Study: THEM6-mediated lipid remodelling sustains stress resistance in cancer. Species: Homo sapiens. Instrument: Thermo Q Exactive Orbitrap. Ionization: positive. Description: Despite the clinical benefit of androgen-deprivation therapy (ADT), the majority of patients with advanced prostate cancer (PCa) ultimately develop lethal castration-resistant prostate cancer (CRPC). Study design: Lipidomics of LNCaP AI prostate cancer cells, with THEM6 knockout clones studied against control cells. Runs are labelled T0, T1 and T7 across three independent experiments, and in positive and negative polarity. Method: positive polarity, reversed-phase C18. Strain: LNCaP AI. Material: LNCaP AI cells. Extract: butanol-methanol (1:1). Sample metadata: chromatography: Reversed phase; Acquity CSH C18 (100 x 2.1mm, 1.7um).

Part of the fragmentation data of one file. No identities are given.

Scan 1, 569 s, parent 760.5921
86.096 | 2; 184.073 | 100; 185.077 | 11

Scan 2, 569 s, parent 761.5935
86.096 | 2; 184.073 | 100; 185.077 | 16; 186.078 | 5

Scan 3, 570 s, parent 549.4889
57.071 | 10; 63.925 | 8; 69.070 | 14; 71.086 | 12; 81.070 | 12; 95.086 | 12; 109.101 | 12; 209.904 | 11; 297.369 | 14; 343.109 | 12; 432.417 | 11; 549.487 | 100

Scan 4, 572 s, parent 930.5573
86.097 | 11; 146.982 | 49; 280.327 | 6; 605.552 | 9; 627.532 | 64; 751.529 | 56; 810.598 | 100

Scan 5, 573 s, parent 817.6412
86.097 | 2; 184.074 | 100; 185.077 | 27; 186.078 | 23; 233.084 | 1; 459.435 | 1; 633.582 | 10; 702.068 | 1; 746.381 | 1; 817.646 | 2

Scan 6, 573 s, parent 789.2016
86.096 | 2; 184.073 | 100; 185.077 | 5

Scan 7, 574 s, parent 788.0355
86.096 | 2; 184.074 | 100

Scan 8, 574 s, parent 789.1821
86.096 | 2; 184.073 | 100; 185.077 | 5

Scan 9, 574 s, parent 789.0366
86.096 | 2; 184.073 | 100; 185.077 | 2

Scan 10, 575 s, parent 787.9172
86.096 | 2; 184.073 | 100

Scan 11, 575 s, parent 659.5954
67.054 | 10; 69.070 | 10; 74.037 | 9; 81.070 | 11; 83.086 | 13; 95.086 | 17; 659.597 | 100

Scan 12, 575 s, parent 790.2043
86.096 | 2; 184.073 | 100; 185.077 | 16; 186.078 | 3
